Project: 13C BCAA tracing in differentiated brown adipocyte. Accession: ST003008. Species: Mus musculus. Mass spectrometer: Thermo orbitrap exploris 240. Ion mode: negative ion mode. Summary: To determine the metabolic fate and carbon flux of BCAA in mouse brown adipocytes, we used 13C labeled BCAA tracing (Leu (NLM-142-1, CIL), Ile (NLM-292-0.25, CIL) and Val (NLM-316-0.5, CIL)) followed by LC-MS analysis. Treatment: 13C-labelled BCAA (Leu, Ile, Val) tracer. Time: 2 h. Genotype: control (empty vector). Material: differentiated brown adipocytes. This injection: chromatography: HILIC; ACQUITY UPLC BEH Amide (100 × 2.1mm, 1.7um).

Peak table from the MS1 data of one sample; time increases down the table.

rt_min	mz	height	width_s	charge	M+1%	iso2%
4.76	318.1045	7.0e4	7	-	-	-
4.78	155.0018	5.5e5	8	-	-	-
4.78	202.0829	2.0e5	7	-	-	-
4.78	299.0065	1.6e5	20	-	-	-
4.78	283.0288	1.4e5	21	1	13	19
4.78	204.0000	8.8e4	22	-	-	-
4.78	236.9924	7.9e4	16	-	-	-
4.81	197.0430	5.8e5	13	-	-	-
4.81	119.0350	3.2e5	24	-	-	-
4.82	321.0917	2.0e5	3	-	-	-
4.82	88.0040	1.5e5	3	-	-	-
4.83	305.0564	2.5e5	15	-	-	-
4.83	194.9060	1.8e5	6	-	-	-
4.83	368.0515	1.6e5	6	1	8	-
4.85	99.0064	1.2e5	12	-	-	-
4.86	143.9915	1.0e5	14	-	-	-
4.89	197.0430	7.0e5	8	1	6	-
4.91	117.0105	1.0e5	9	-	-	-
4.92	155.0018	6.1e5	6	-	-	-
4.93	172.1214	5.4e5	2	-	-	-
4.93	87.0200	3.9e5	3	-	-	-
4.95	209.9491	4.3e5	3	1	14	16
4.95	190.0722	1.7e5	4	-	-	-
4.95	92.9280	9.2e4	5	-	-	-
4.95	314.0651	7.6e4	6	-	-	-
4.95	309.0434	7.4e4	6	-	-	-
4.95	341.0322	7.1e4	6	-	-	-
4.96	147.0452	8.3e5	4	1	11	-
4.96	87.0200	7.0e5	5	-	-	-
4.96	246.0749	6.3e5	5	1	12	-
4.96	322.0612	2.9e5	6	1	16	-
4.96	163.0717	2.5e5	4	-	-	-
4.96	306.0836	2.3e5	7	1	12	13
4.96	160.0616	2.3e5	4	-	-	-
4.96	351.1322	2.1e5	3	-	-	-
4.96	150.0157	1.9e5	6	-	-	-
4.96	165.0690	1.6e5	4	-	-	-
4.96	103.0037	1.5e5	12	-	-	-
4.96	204.0641	1.5e5	4	-	-	-
4.96	249.0493	1.3e5	7	-	-	-
4.96	411.1411	1.3e5	4	-	-	-
4.96	222.0304	1.2e5	5	-	-	-
4.96	262.0488	1.1e5	5	-	-	-
4.96	275.0346	1.0e5	6	-	-	-
4.96	260.0597	9.6e4	4	-	-	-
4.96	427.1188	8.7e4	3	-	-	-
4.96	256.0941	8.6e4	5	-	-	-
4.96	328.0782	7.3e4	7	-	-	-
4.96	319.0899	7.1e4	5	-	-	-
4.96	404.0641	7.1e4	7	-	-	-
4.97	171.1157	9.8e5	4	-	-	-
4.97	204.0860	7.3e5	4	-	-	-
4.97	155.0018	6.8e5	7	-	-	-
4.97	285.0859	3.0e5	4	1	16	-
4.97	114.9363	2.7e5	12	-	-	-
4.97	330.1161	2.4e5	4	-	-	-
4.97	261.0414	2.4e5	4	-	-	-
4.97	288.0604	1.9e5	3	-	-	-
4.97	294.0404	1.8e5	5	-	-	-
4.97	390.1433	1.7e5	3	-	-	-
4.97	336.0623	1.7e5	6	-	-	-
4.97	213.0517	1.4e5	5	-	-	-
4.97	341.0834	1.2e5	9	1	15	-
4.97	344.1347	1.2e5	5	-	-	-
4.97	116.9345	1.1e5	16	-	-	-
4.97	170.1094	1.1e5	4	-	-	-
4.97	398.1234	1.0e5	5	-	-	-
4.97	254.1252	8.2e4	4	-	-	-
4.97	154.0891	7.0e4	3	-	-	-
4.99	283.0785	6.6e5	7	1	11	-
4.99	256.0596	2.3e5	8	1	13	-
4.99	195.0411	8.8e4	6	-	-	-
4.99	303.0967	8.0e4	2	-	-	-
5.00	187.0420	7.9e5	3	-	-	-
5.00	186.0456	2.0e5	3	-	-	-
5.02	130.0510	3.9e5	6	-	-	-
5.06	218.1105	1.0e6	5	-	-	-
5.06	279.0836	8.3e5	3	1	12	6
5.06	383.1305	6.8e5	4	1	16	-
5.06	294.0969	6.1e5	5	-	-	-
5.06	123.9021	5.4e5	11	-	-	-
5.06	111.0201	4.4e5	27	-	-	-
5.06	278.1193	4.2e5	7	1	14	19
5.06	295.2044	3.7e5	4	-	-	-
5.06	232.0955	3.2e5	4	-	-	-
5.06	371.1900	3.1e5	4	-	-	-
5.06	356.1114	2.9e5	4	1	17	35
5.06	160.0615	2.7e5	3	-	-	-
5.06	163.0716	2.3e5	3	-	-	-
5.06	276.0659	2.2e5	5	-	-	-
5.06	144.0303	2.0e5	4	-	-	-
5.06	86.0247	2.0e5	6	-	-	-
5.06	179.0381	1.8e5	23	-	-	-
5.06	258.0558	1.7e5	11	-	-	-
5.06	234.0846	1.7e5	5	-	-	-
5.06	172.9579	1.6e5	35	-	-	-
5.06	125.8992	1.5e5	9	-	-	-
5.06	274.1426	1.1e5	4	-	-	-
5.06	134.8649	1.1e5	6	-	-	-
5.06	311.1783	9.5e4	3	-	-	-
5.06	191.0198	8.7e4	8	-	-	-
5.06	297.0319	8.1e4	5	-	-	-
5.06	143.0351	7.1e4	7	-	-	-
5.06	153.0670	7.1e4	5	-	-	-
5.06	127.8974	7.1e4	15	-	-	-
5.06	231.0277	7.0e4	6	-	-	-
5.06	221.8005	6.9e4	4	-	-	-
5.06	380.1559	6.9e4	4	-	-	-
5.07	197.0430	7.7e5	8	-	-	-
5.07	285.0942	5.7e5	4	1	8	-
5.07	282.0846	5.5e5	4	-	-	-
5.07	179.0561	5.5e5	7	1	7	-
5.07	146.0459	5.0e5	3	-	-	-
5.07	119.0350	5.0e5	3	-	-	-
5.07	316.1712	3.3e5	4	-	-	-
5.07	308.0560	3.0e5	5	-	-	-
5.07	324.0510	2.9e5	6	1	14	-
5.07	125.9003	2.8e5	6	-	-	-
5.07	355.2124	2.7e5	4	-	-	-
5.07	258.0751	2.5e5	4	-	-	-
5.07	208.9346	2.1e5	5	-	-	-
5.07	252.0646	1.9e5	3	-	-	-
5.07	96.9698	1.8e5	6	-	-	-
5.07	318.0613	1.7e5	3	-	-	-
5.07	345.0796	1.7e5	4	-	-	-
5.07	194.0662	1.6e5	5	-	-	-
5.07	273.0666	1.6e5	6	-	-	-
5.07	132.8680	1.6e5	6	-	-	-
5.07	227.0674	1.4e5	5	-	-	-
5.07	254.0748	1.4e5	6	-	-	-
5.07	224.0677	1.4e5	12	-	-	-
5.07	213.0174	1.3e5	5	-	-	-
5.07	221.0851	1.2e5	5	-	-	-
5.07	286.0506	1.2e5	6	-	-	-
5.07	321.0512	1.2e5	13	-	-	-
5.07	116.9286	1.2e5	7	-	-	-
5.07	194.9060	1.1e5	6	-	-	-
5.07	176.1000	1.1e5	5	-	-	-
5.07	222.0982	1.1e5	4	-	-	-
5.07	270.0524	1.1e5	5	-	-	-
5.07	210.9317	1.0e5	3	-	-	-
5.07	300.1139	9.8e4	5	-	-	-
5.07	113.0245	9.0e4	13	-	-	-
5.07	453.1936	8.8e4	4	-	-	-
5.07	212.8348	8.2e4	4	-	-	-
5.07	212.0906	8.0e4	4	-	-	-
5.07	371.0511	8.0e4	9	-	-	-
5.07	376.0997	7.9e4	7	-	-	-
5.07	260.0721	7.6e4	3	-	-	-
5.07	146.0282	7.3e4	5	-	-	-
5.08	209.9491	4.1e5	4	1	13	15
5.08	170.0239	1.8e5	9	-	-	-
5.08	134.8948	1.5e5	8	-	-	-
5.08	161.0092	1.4e5	5	-	-	-
5.08	170.8333	1.2e5	6	-	-	-
5.08	201.0881	1.2e5	7	-	-	-
5.08	235.9537	1.1e5	11	-	-	-
5.08	116.9725	8.5e4	13	-	-	-
5.08	168.8362	7.5e4	6	-	-	-
5.08	172.8301	7.0e4	5	-	-	-
5.10	303.0966	3.0e5	5	-	-	-
5.10	305.0938	8.8e4	4	-	-	-
5.11	330.1157	5.7e5	5	1	9	-
5.12	88.0403	4.6e5	3	-	-	-
5.12	203.0743	2.8e5	7	-	-	-
5.14	398.1666	4.2e5	5	1	22	-
5.14	435.1984	3.3e5	4	1	24	-
5.14	202.0705	2.8e5	3	-	-	-
5.14	202.0668	1.7e5	3	-	-	-
5.14	306.1308	1.7e5	3	-	-	-
5.14	218.1143	1.5e5	3	-	-	-
5.14	365.1560	1.3e5	3	-	-	-
5.14	218.0893	1.2e5	10	-	-	-
5.14	416.0218	1.2e5	339	-	-	-
5.14	379.1719	1.2e5	3	-	-	-
5.14	298.0298	1.0e5	8	-	-	-
5.14	406.1523	9.2e4	3	-	-	-
5.14	243.1035	7.9e4	3	-	-	-
5.14	379.0669	7.0e4	7	-	-	-
5.15	220.1076	1.0e6	4	-	-	-
5.15	218.0964	8.1e5	4	-	-	-
5.15	332.0965	7.1e5	8	-	-	-
5.15	318.0289	5.6e5	4	-	-	-
5.15	202.0869	4.8e5	3	-	-	-
5.15	119.0350	4.7e5	5	-	-	-
5.15	283.1032	4.5e5	9	-	-	-
5.15	376.0923	3.4e5	8	-	-	-
5.15	444.2037	2.8e5	3	-	-	-
5.15	202.0886	2.6e5	9	-	-	-
5.15	300.0943	2.1e5	8	-	-	-
5.15	281.0888	2.0e5	3	-	-	-
5.15	316.0807	1.9e5	8	-	-	-
5.15	535.1817	1.9e5	3	-	-	-
5.15	475.1700	1.8e5	3	-	-	-
5.15	364.1237	1.8e5	9	-	-	-
5.15	319.0551	1.5e5	8	-	-	-
5.15	202.0548	1.5e5	5	-	-	-
5.15	382.1094	1.5e5	9	-	-	-
5.15	194.0458	1.3e5	7	-	-	-
5.15	544.1740	1.2e5	3	-	-	-
5.15	700.2899	1.2e5	4	-	-	-
5.15	541.1990	1.1e5	3	-	-	-
5.15	360.1148	9.6e4	8	-	-	-
5.15	522.1796	8.9e4	3	-	-	-
5.15	166.0146	7.4e4	19	-	-	-
5.15	202.9775	7.2e4	7	-	-	-
5.15	392.0686	7.1e4	3	-	-	-
5.17	75.0088	3.7e5	51	-	-	-
5.17	428.1772	3.6e5	7	-	-	-
5.17	174.9925	1.4e5	9	-	-	-
5.17	209.0667	8.5e4	7	-	-	-
5.17	398.0832	8.3e4	9	-	-	-
5.17	267.0907	7.7e4	11	-	-	-
5.17	382.0971	7.2e4	5	-	-	-
5.18	272.0625	7.7e5	4	-	-	-
5.19	245.0434	4.7e5	4	-	-	-
5.19	202.0266	2.0e5	37	-	-	-
5.19	247.0405	1.1e5	4	-	-	-
5.21	276.0621	4.7e5	8	-	-	-
5.21	187.0421	2.5e5	2	-	-	-
5.21	278.0592	1.8e5	8	-	-	-
5.21	292.0359	7.9e4	7	-	-	-
5.22	88.0404	8.4e5	4	-	-	-
5.22	444.2036	3.8e5	3	-	-	-
5.22	172.1220	3.2e5	7	-	-	-
5.22	146.0822	2.9e5	4	-	-	-
5.22	385.0725	2.4e5	9	-	-	-
5.22	282.0967	2.2e5	8	-	-	-
5.22	244.0997	2.1e5	9	-	-	-
5.22	301.1102	1.5e5	9	-	-	-
5.22	201.0070	8.5e4	4	-	-	-
5.22	333.1001	8.5e4	8	-	-	-
5.22	316.0716	8.1e4	9	-	-	-
5.22	377.0956	8.0e4	3	-	-	-
5.22	352.0479	7.8e4	8	-	-	-
5.22	85.9996	7.5e4	104	-	-	-
5.22	303.1200	7.5e4	3	-	-	-
5.22	105.9895	6.9e4	59	-	-	-
5.24	155.0018	7.1e5	13	-	-	-
5.24	119.0350	5.8e5	5	-	-	-
5.24	219.1008	4.8e5	5	-	-	-
5.24	203.0856	3.9e5	4	-	-	-
5.24	372.1773	2.9e5	4	-	-	-
5.24	321.0810	2.9e5	4	-	-	-
5.24	203.0869	2.9e5	4	-	-	-
5.24	379.1719	2.7e5	4	-	-	-
5.24	377.1999	1.5e5	4	-	-	-
5.24	453.1855	1.4e5	3	-	-	-
5.24	480.1660	1.1e5	3	-	-	-
5.24	194.0663	1.1e5	7	-	-	-
5.24	134.8649	1.0e5	6	-	-	-
5.24	201.0710	9.1e4	4	-	-	-
5.24	409.1284	8.5e4	3	-	-	-
5.24	319.1149	8.2e4	8	-	-	-
5.24	311.1784	8.0e4	3	-	-	-
5.24	71.0493	7.9e4	3	-	-	-
5.24	243.1037	7.6e4	3	-	-	-
5.24	71.0501	7.3e4	3	-	-	-
5.24	363.1405	6.9e4	8	-	-	-
5.25	294.0969	7.9e5	5	-	-	-
5.25	160.0615	6.7e5	4	-	-	-
5.25	299.2285	6.4e5	3	-	-	-
5.25	278.1193	6.4e5	6	1	8	12
5.25	136.1108	4.8e5	4	-	-	-
5.25	232.0954	3.3e5	4	-	-	-
5.25	295.2044	3.2e5	3	-	-	-
5.25	182.0319	3.0e5	4	-	-	-
5.25	355.2123	2.7e5	3	-	-	-
5.25	371.1900	2.2e5	3	-	-	-
5.25	179.0381	2.1e5	3	-	-	-
5.25	228.0840	2.1e5	3	-	-	-
5.25	137.1045	2.0e5	4	-	-	-
5.25	136.1032	2.0e5	5	-	-	-
5.25	293.1762	1.8e5	8	1	15	-
5.25	125.9004	1.7e5	7	-	-	-
5.25	125.8991	1.7e5	3	-	-	-
5.25	234.0845	1.6e5	5	-	-	-
5.25	176.1000	1.5e5	4	-	-	-
5.25	242.0784	1.3e5	12	-	-	-
5.25	136.1017	1.3e5	3	-	-	-
5.25	223.1382	1.2e5	3	-	-	-
5.25	274.1425	1.2e5	6	-	-	-
5.25	126.0562	8.6e4	6	-	-	-
5.25	147.9466	7.9e4	23	-	-	-
5.25	217.1074	7.1e4	6	-	-	-
5.27	216.0878	6.5e5	4	-	-	-
5.27	197.0430	5.0e5	18	-	-	-
5.27	136.1115	3.1e5	5	-	-	-
5.27	235.1817	2.3e5	43	-	-	-
5.27	360.1218	1.6e5	7	-	-	-
5.27	221.0851	1.4e5	4	-	-	-
5.27	318.1045	1.3e5	3	-	-	-
5.27	300.1134	1.1e5	8	-	-	-
5.27	144.0303	1.0e5	4	-	-	-
5.28	376.0997	1.9e5	6	-	-	-
5.28	219.9776	1.4e5	19	-	-	-
5.31	283.0785	2.6e5	6	-	-	-
5.31	119.9470	1.8e5	8	-	-	-
5.31	192.9586	1.2e5	7	-	-	-
5.31	256.0596	1.1e5	5	-	-	-
5.31	187.0420	1.0e5	3	-	-	-
5.31	170.8333	9.6e4	4	-	-	-
5.31	208.9346	9.5e4	12	-	-	-
5.31	92.0344	8.6e4	4	-	-	-
5.31	176.9811	8.3e4	6	-	-	-
5.31	168.8363	7.6e4	4	-	-	-
5.31	171.0275	7.0e4	5	-	-	-
5.32	124.9841	2.0e5	5	-	-	-
5.32	308.0480	1.3e5	7	-	-	-
5.32	259.0937	1.1e5	12	-	-	-
5.32	330.0300	8.4e4	4	-	-	-
5.34	307.1125	3.8e5	4	1	16	-
5.34	351.1016	2.6e5	4	1	16	-
5.34	354.0738	2.1e5	5	-	-	-
5.34	238.0834	1.9e5	6	-	-	-
5.34	357.0483	1.2e5	5	-	-	-
5.34	430.0602	9.8e4	5	-	-	-
5.35	335.0670	5.4e5	7	1	10	4
5.35	203.0232	2.2e5	40	-	-	-
5.35	218.0065	1.6e5	30	-	-	-
5.35	185.0126	8.0e4	4	-	-	-
5.36	235.9537	1.3e5	18	-	-	-
5.36	278.0007	7.3e4	17	-	-	-
5.38	230.0469	4.0e5	4	1	7	-
5.38	233.0214	3.0e5	3	-	-	-
5.38	306.0332	3.0e5	4	-	-	-
5.38	290.0556	2.4e5	4	-	-	-
5.38	388.0361	9.7e4	5	-	-	-
5.38	285.0941	9.6e4	4	-	-	-
5.38	319.0770	9.3e4	2	-	-	-
5.38	372.0584	8.9e4	4	-	-	-
5.38	206.0023	7.0e4	3	-	-	-
5.39	296.0989	2.1e5	7	1	11	-
5.39	227.0674	1.5e5	7	1	12	-
5.39	202.0292	1.0e5	47	-	-	-
5.39	141.0558	8.5e4	7	-	-	-
5.39	279.1061	7.9e4	3	-	-	-
5.39	398.1235	7.6e4	6	-	-	-
5.40	182.0320	3.1e5	6	-	-	-
5.40	146.0459	2.1e5	5	-	-	-
5.42	396.0869	1.0e6	4	1	16	-
5.42	355.0730	6.2e5	5	1	16	6
5.42	431.0594	2.5e5	5	1	21	-
5.42	667.1908	2.2e5	3	1	38	-
5.42	415.0818	1.5e5	4	1	28	16
5.42	418.0689	1.4e5	5	1	16	-
5.42	369.0678	1.2e5	4	-	-	-
5.42	437.0764	1.1e5	5	-	-	-
5.42	371.0463	1.1e5	4	-	-	-
5.42	92.0344	9.0e4	4	-	-	-
5.42	513.0628	8.5e4	4	-	-	-
5.42	247.0138	8.3e4	3	-	-	-
5.42	689.1742	7.8e4	3	-	-	-
5.42	487.2136	7.2e4	3	-	-	-
5.42	434.1240	6.9e4	4	-	-	-
5.42	171.0275	6.9e4	4	-	-	-
5.43	211.0014	1.0e5	5	-	-	-
5.45	235.9738	1.2e5	43	-	-	-
5.47	137.0357	2.1e5	5	-	-	-
5.47	174.9925	2.1e5	18	-	-	-
5.47	102.0197	1.5e5	7	-	-	-
5.49	283.0288	1.9e5	10	1	11	-
5.49	88.0040	1.7e5	13	-	-	-
5.49	359.0143	1.0e5	16	1	15	19
5.49	143.9915	9.7e4	8	-	-	-
5.49	381.0093	7.5e4	8	-	-	-
5.50	194.9059	1.0e5	8	-	-	-
5.52	121.0885	2.6e5	9	-	-	-
5.52	351.1015	2.5e5	3	1	18	-
5.52	373.0836	2.3e5	3	-	-	-
5.52	229.1347	1.2e5	8	-	-	-
5.52	449.0701	7.5e4	3	-	-	-
5.53	374.9919	6.9e4	10	-	-	-
5.54	299.0065	3.0e5	9	-	-	-
5.54	211.0013	1.9e5	3	-	-	-
5.54	223.0200	1.0e5	8	-	-	-
5.54	315.0809	8.1e4	7	-	-	-
5.56	208.9850	5.0e5	3	-	-	-
5.56	217.0483	4.8e5	4	-	-	-
5.56	302.0731	2.9e5	5	-	-	-
5.56	363.9996	1.7e5	2	-	-	-
5.56	288.0136	1.5e5	2	-	-	-
5.56	221.9844	1.2e5	4	-	-	-
5.56	181.9660	1.2e5	2	-	-	-
5.56	348.0216	1.2e5	3	-	-	-
5.56	142.0203	1.1e5	21	-	-	-
5.57	181.0717	9.8e5	4	1	7	-
5.57	369.1205	8.4e5	3	-	-	-
5.57	143.0350	7.6e5	3	-	-	-
5.57	206.0104	6.8e5	4	-	-	-
5.57	308.1157	4.7e5	8	-	-	-
5.57	281.9967	4.1e5	8	-	-	-
5.57	346.9896	3.5e5	6	-	-	-
5.57	244.0674	3.4e5	3	-	-	-
5.57	476.1166	3.0e5	4	-	-	-
5.57	266.0191	2.7e5	4	-	-	-
5.57	418.0004	2.2e5	2	-	-	-
5.57	368.1240	2.0e5	2	-	-	-
5.57	543.0152	1.9e5	5	-	-	-
5.57	331.0128	1.6e5	5	-	-	-
